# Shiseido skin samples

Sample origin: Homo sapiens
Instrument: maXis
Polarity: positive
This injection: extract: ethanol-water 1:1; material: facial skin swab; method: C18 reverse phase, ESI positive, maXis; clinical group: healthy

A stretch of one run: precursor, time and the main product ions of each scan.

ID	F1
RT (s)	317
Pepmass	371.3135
129.100	4.9
143.101	4.2
177.113	4.3
179.003	5.8
195.102	4.8
211.958	5.8
251.221	3.2
268.262	100.0
268.766	1.3
269.099	3.6
269.184	1.8
269.265	10.5
269.298	7.4
270.277	7.0
273.166	1.8
291.194	3.5
292.862	1.2
308.226	7.1
310.912	2.4
311.102	4.4
352.927	5.3
353.130	2.0
354.248	4.2
355.892	1.2
361.891	4.8
369.268	1.5
369.332	4.9
END

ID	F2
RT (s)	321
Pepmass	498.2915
89.058	33.0
101.060	16.9
103.075	100.0
117.089	68.2
131.103	44.1
133.086	58.2
143.109	16.2
147.102	76.7
159.116	16.3
161.113	28.8
177.115	15.1
179.128	21.5
189.044	21.4
191.127	33.0
235.151	24.3
238.148	16.9
257.143	17.7
271.154	22.2
337.229	15.3
341.213	21.0
359.200	17.1
417.243	21.4
432.262	15.5
435.261	21.4
463.284	28.9
495.299	41.0
495.530	32.5
495.807	36.6
END

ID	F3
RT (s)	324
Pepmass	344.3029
95.080	9.9
106.856	2.3
142.035	2.3
156.967	12.2
158.957	7.5
175.973	14.6
192.982	3.1
210.954	10.2
213.159	10.4
225.222	9.0
226.155	3.0
264.925	4.1
269.264	10.3
276.249	15.3
278.289	12.7
288.286	10.3
290.134	14.0
291.286	8.2
306.282	4.4
308.295	100.0
308.911	10.8
309.295	22.0
321.059	2.4
325.092	9.0
325.228	7.6
326.304	41.9
326.859	11.3
341.136	7.7
END

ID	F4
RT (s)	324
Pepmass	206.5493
105.032	100.0
105.071	1.9
106.033	4.8
160.988	6.2
170.963	4.1
178.998	18.3
194.865	3.1
194.987	4.3
195.046	20.1
195.246	1.2
195.769	1.7
197.011	33.8
197.067	7.5
198.018	5.1
199.005	5.0
204.051	13.0
END

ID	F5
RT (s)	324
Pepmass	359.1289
121.098	4.9
123.101	4.4
136.928	7.6
154.934	12.8
174.940	7.8
190.951	39.2
197.111	5.6
210.102	5.6
233.219	6.7
239.116	5.5
245.176	7.1
255.978	6.0
278.849	6.9
283.174	5.3
285.064	7.1
290.894	6.6
323.116	12.8
323.165	4.4
330.885	4.9
338.907	5.3
341.130	100.0
341.252	8.1
341.394	6.4
342.132	11.4
343.157	5.4
344.107	4.4
351.854	5.3
357.342	8.8
END

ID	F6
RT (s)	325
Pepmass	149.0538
105.033	100.0
106.052	16.5
130.965	12.4
END

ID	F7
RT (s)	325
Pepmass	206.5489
105.033	100.0
106.034	6.1
134.940	6.3
170.957	7.9
179.005	13.5
180.002	8.1
187.980	10.3
188.966	7.7
197.013	14.0
204.058	9.4
END

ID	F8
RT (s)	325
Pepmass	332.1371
105.033	14.1
106.032	1.9
143.100	1.9
149.058	100.0
149.110	2.2
150.061	12.4
152.066	1.4
192.888	2.0
197.013	4.7
229.120	1.3
248.949	1.6
275.111	1.5
278.097	1.4
293.163	2.1
295.157	2.2
312.123	1.9
315.120	3.1
316.132	1.0
330.196	2.2
330.337	1.6
END

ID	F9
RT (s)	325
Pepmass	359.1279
103.074	6.4
136.918	12.2
149.055	5.9
154.928	7.8
172.940	13.4
174.976	6.5
190.950	47.4
191.014	8.6
208.958	17.4
225.156	13.2
226.213	10.1
231.984	5.9
240.844	6.1
255.233	6.2
277.146	8.2
280.267	6.0
305.102	11.1
307.100	6.5
312.133	8.0
323.120	19.6
328.843	4.6
336.911	5.5
341.130	100.0
342.132	18.9
342.165	9.3
343.144	4.1
348.183	7.7
357.202	5.2
END

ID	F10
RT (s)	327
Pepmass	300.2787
95.083	1.6
121.099	1.7
211.206	1.8
213.092	2.0
221.929	2.3
236.909	2.5
252.270	11.2
253.265	1.7
255.298	2.1
255.869	1.2
256.100	1.2
263.112	2.1
264.266	8.4
282.278	100.0
282.337	2.0
283.282	19.4
288.128	1.0
289.920	2.2
END

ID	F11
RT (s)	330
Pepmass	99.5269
88.021	100.0
90.012	21.2
97.007	44.9
97.027	23.5
END

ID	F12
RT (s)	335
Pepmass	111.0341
79.018	45.0
87.003	60.2
88.022	100.0
92.939	59.2
96.009	41.9
97.029	15.7
97.991	41.9
100.031	58.1
END

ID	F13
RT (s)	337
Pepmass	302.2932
109.100	28.4
200.109	19.5
201.156	29.1
219.178	19.2
237.055	18.5
243.128	39.0
254.284	59.1
255.287	29.1
260.940	22.7
266.279	24.0
267.053	15.0
279.912	18.8
282.283	32.9
284.296	100.0
285.287	33.9
285.315	19.2
287.350	22.0
END

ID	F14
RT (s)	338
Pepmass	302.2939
203.901	7.2
215.055	19.7
246.104	19.1
254.282	38.3
257.223	10.7
260.932	13.7
265.933	23.6
266.277	16.2
284.296	100.0
285.294	29.7
286.921	16.2
290.891	11.9
299.073	11.5
END

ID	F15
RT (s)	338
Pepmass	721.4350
103.075	100.0
117.092	40.2
118.091	22.4
131.104	54.4
145.121	41.6
147.101	95.1
151.087	25.1
175.128	61.1
177.114	22.2
191.132	21.3
213.124	22.2
221.140	20.0
222.152	19.8
245.146	24.0
247.151	19.8
320.226	20.7
351.237	23.3
454.082	22.2
505.326	20.0
561.354	20.9
586.288	19.8
596.371	20.0
611.829	22.7
688.443	24.0
709.398	19.8
718.430	37.5
719.408	65.3
719.914	92.2
END

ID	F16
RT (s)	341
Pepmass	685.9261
89.057	36.9
103.074	49.5
109.068	32.8
131.067	40.8
131.104	52.3
133.086	47.0
157.103	46.3
161.119	100.0
177.110	37.3
180.103	37.6
191.125	61.3
193.116	35.6
251.185	36.3
327.193	37.6
416.283	46.7
441.291	43.6
449.269	33.5
450.505	50.2
456.800	35.9
463.274	37.3
476.243	33.8
580.348	62.0
638.473	33.5
638.629	33.8
639.383	35.9
683.394	43.6
683.983	74.9
684.377	35.2
END

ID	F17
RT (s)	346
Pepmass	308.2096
83.085	71.7
115.071	17.0
164.075	100.0
193.123	64.2
245.865	98.1
247.946	100.0
260.135	50.0
263.087	67.0
283.756	39.6
283.971	23.6
289.218	72.6
292.826	76.5
306.292	61.3
END

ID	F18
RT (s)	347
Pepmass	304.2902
83.083	100.0
201.047	73.0
212.231	70.0
225.082	82.0
231.085	98.0
273.005	68.0
289.189	87.0
END

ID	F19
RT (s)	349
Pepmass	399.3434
95.087	1.0
152.152	1.3
232.933	1.3
239.232	1.6
296.294	100.0
297.296	23.8
298.306	1.3
301.910	1.3
383.468	1.1
END

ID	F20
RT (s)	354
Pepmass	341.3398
93.067	2.9
94.977	1.1
163.067	3.6
217.102	2.8
233.020	3.7
239.222	4.2
239.246	1.2
251.111	1.4
262.060	2.9
284.168	3.9
296.249	2.3
296.292	100.0
296.810	1.3
297.233	2.0
297.297	38.2
298.300	3.5
299.088	1.3
299.302	1.3
322.884	3.8
331.386	3.9
END

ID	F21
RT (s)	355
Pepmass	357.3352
107.969	3.8
163.064	2.7
216.116	4.7
260.921	4.1
271.930	3.6
275.860	5.4
283.282	3.0
296.295	100.0
297.296	24.5
297.354	2.8
298.278	3.2
298.315	3.5
312.876	2.7
321.166	2.6
338.228	4.1
339.218	2.0
341.237	2.3
355.257	3.3
END

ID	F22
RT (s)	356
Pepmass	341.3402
163.075	4.4
296.294	100.0
297.296	22.8
298.300	2.1
339.272	2.6
END

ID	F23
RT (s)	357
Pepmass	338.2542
205.147	9.7
207.014	16.7
263.078	16.9
281.885	15.5
291.158	24.8
296.297	100.0
299.898	15.3
302.102	17.3
317.889	16.7
321.963	14.7
336.222	14.5
END

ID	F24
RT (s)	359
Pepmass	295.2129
202.939	81.5
255.231	100.0
276.928	40.8
279.230	65.1
287.911	67.9
END

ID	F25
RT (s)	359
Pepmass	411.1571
223.140	21.1
241.154	53.5
243.167	36.4
244.161	16.6
259.153	46.3
260.977	19.8
261.175	35.7
262.174	22.5
277.156	15.3
277.196	16.2
279.177	22.0
280.190	18.2
287.186	51.0
288.193	16.9
293.682	25.2
305.203	44.5
306.224	16.2
307.145	13.3
331.218	96.2
332.219	71.3
333.888	30.1
349.231	34.6
350.157	14.8
350.228	18.2
370.190	23.1
393.161	100.0
395.170	18.7
395.281	14.8
END

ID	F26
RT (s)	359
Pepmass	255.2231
93.896	5.5
97.099	28.2
129.097	46.0
135.135	14.7
138.151	27.6
149.134	18.7
167.142	35.9
185.148	21.8
227.057	23.9
236.088	4.6
237.219	100.0
243.271	5.5
END

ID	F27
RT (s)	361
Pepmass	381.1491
85.108	10.5
168.997	9.7
192.883	11.8
223.165	9.8
225.156	16.4
228.970	10.5
239.057	10.3
243.166	26.0
243.196	12.8
245.109	9.1
257.151	13.3
259.156	20.7
261.169	37.3
279.188	36.8
289.149	10.3
292.317	11.0
297.197	10.1
299.186	13.8
301.202	100.0
302.207	9.7
317.199	23.6
319.214	42.4
324.289	12.3
337.235	14.0
363.159	15.7
364.149	13.5
365.165	11.1
379.208	16.2
END

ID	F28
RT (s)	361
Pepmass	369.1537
142.938	100.0
144.933	16.9
160.945	14.5
183.141	15.0
194.124	13.7
244.109	20.7
259.168	24.1
261.063	20.7
261.143	11.8
261.188	15.4
277.212	7.3
279.161	14.3
336.767	7.9
338.075	18.0
339.856	5.6
351.159	17.1
352.899	12.4
353.264	14.1
362.174	17.5
END

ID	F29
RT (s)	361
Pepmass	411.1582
135.000	28.0
142.934	41.0
173.026	38.0
209.160	19.0
215.104	9.0
225.151	36.0
263.112	8.5
276.888	39.0
279.192	21.0
283.171	25.0
305.206	28.5
323.216	21.5
329.202	38.0
331.211	100.0
336.942	24.0
350.887	34.5
369.158	14.0
377.181	39.0
393.158	56.0
394.160	16.5
END

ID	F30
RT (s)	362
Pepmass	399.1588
163.035	5.5
163.142	7.6
223.134	17.6
224.135	5.6
241.142	7.0
243.162	14.5
249.976	8.1
251.176	5.5
259.145	6.6
261.172	36.7
279.191	6.5
283.194	15.0
289.250	5.1
296.289	5.1
301.211	40.5
302.187	5.3
302.230	7.0
318.849	6.2
319.213	30.1
336.253	6.7
344.888	5.1
358.183	5.6
363.153	8.7
381.160	100.0
382.168	13.2
385.030	7.8
389.685	6.1
397.290	12.2
END
